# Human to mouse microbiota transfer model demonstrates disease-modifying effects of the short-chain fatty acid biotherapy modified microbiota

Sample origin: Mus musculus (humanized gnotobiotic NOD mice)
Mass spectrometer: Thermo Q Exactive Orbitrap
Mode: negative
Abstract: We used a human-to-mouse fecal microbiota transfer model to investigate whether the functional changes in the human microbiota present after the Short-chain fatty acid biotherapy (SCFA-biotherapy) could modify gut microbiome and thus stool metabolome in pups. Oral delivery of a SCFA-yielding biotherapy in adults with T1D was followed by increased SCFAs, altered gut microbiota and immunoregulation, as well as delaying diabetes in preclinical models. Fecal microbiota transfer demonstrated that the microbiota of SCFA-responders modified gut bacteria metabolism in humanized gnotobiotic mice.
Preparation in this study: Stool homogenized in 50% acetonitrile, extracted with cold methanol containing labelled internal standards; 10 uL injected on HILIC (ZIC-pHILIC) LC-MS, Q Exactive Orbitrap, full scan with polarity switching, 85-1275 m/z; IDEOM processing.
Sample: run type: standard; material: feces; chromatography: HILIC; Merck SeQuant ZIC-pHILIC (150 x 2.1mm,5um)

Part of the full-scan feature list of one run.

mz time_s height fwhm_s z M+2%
690.7542 866 4.1e4 34 - -
501.8186 867 5.2e4 73 - -
539.7940 868 5.1e4 106 - -
698.7405 868 3.8e4 28 - -
640.7711 868 3.6e4 13 - -
629.7847 868 3.5e4 20 - -
762.7156 868 3.0e4 6 - -
659.7597 869 4.3e4 35 - -
395.3518 869 3.3e4 31 - -
250.9206 870 1.1e5 180 - -
395.8533 870 4.7e4 78 - -
620.7610 870 4.1e4 18 - -
751.7194 870 3.7e4 14 - -
468.8271 871 5.3e4 20 - -
687.7464 871 4.0e4 32 - -
609.7849 871 3.7e4 10 - -
334.3815 871 3.1e4 11 - -
497.8062 872 9.0e4 78 - -
662.7584 872 4.0e4 10 - -
646.7711 872 3.9e4 26 - -
267.9085 872 3.4e4 15 - -
345.8780 872 3.1e4 11 - -
651.7736 873 4.0e4 12 - -
398.3602 873 3.8e4 22 - -
365.8729 873 3.8e4 7 - -
309.3842 873 3.8e4 15 - -
108.0454 873 3.6e4 15 - -
667.7487 873 3.2e4 7 - -
534.7939 873 3.0e4 7 - -
118.0509 874 1.5e5 15 - -
333.8809 874 1.3e5 130 - -
656.7508 874 5.6e4 29 - -
679.7611 874 4.5e4 24 - -
709.7340 874 4.0e4 20 - -
464.8206 875 1.0e5 134 - -
481.8384 875 3.1e4 16 - -
300.8941 876 1.2e5 145 2 -
100.9734 876 5.0e4 12 - -
718.7538 876 4.4e4 30 - -
408.8299 876 3.9e4 12 - -
370.8654 876 3.9e4 57 - -
684.7397 876 3.7e4 11 - -
637.7730 876 3.2e4 10 - -
728.7171 876 3.1e4 9 - -
600.7623 877 7.1e4 177 - -
360.8513 877 4.2e4 34 - -
743.7362 877 3.9e4 14 - -
413.8331 877 3.5e4 19 - -
790.7031 877 3.1e4 13 - -
592.7759 878 4.1e4 57 - -
312.9015 878 3.6e4 7 - -
570.7850 879 6.9e4 29 - -
290.8832 879 3.3e4 6 - -
634.7640 880 5.0e4 41 - -
381.8659 880 4.9e4 64 - -
645.7576 880 3.8e4 29 - -
940.6425 880 3.4e4 14 - -
289.3885 881 4.6e4 42 2 -
611.7574 881 4.5e4 26 - -
525.7911 881 3.5e4 22 - -
329.8822 881 3.5e4 115 - -
668.7624 881 3.4e4 17 - -
701.7470 881 3.3e4 24 - -
474.8354 881 3.1e4 8 - -
623.7668 882 4.9e4 79 - -
509.8124 882 4.5e4 33 - -
615.7775 882 3.4e4 5 - -
571.7819 883 3.2e4 11 - -
734.7259 883 3.0e4 9 - -
403.8507 884 7.8e4 44 - -
475.8162 884 6.7e4 40 - -
709.7358 884 4.2e4 9 - -
653.7439 884 3.6e4 7 - -
631.7557 885 3.3e4 21 - -
415.8449 885 3.1e4 9 - -
95.9801 886 1.4e5 31 - -
453.8284 886 7.8e4 106 - -
558.7751 886 4.6e4 52 - -
176.0261 886 4.0e4 21 - -
662.7515 887 3.6e4 9 - -
375.0409 888 4.5e4 23 - -
100.9927 888 4.1e4 20 - -
146.0459 888 3.5e4 11 - -
355.0551 888 3.0e4 13 - -
319.8781 889 5.0e4 41 - -
287.0649 890 1.4e5 14 - -
383.8555 890 7.5e4 16 - -
393.0288 890 3.0e4 13 - -
531.2546 891 7.4e4 99 - -
489.8197 891 6.4e4 80 - -
342.3699 891 4.1e4 107 - -
210.9316 891 3.2e4 30 - -
221.0931 892 1.1e5 13 - -
327.0574 892 5.0e4 13 - -
286.9225 892 5.0e4 145 - -
415.0105 892 3.8e4 8 - -
354.0621 892 3.7e4 26 - -
194.9057 893 3.1e4 22 - -
194.9300 894 3.6e4 48 - -
343.9037 894 3.1e4 8 - -
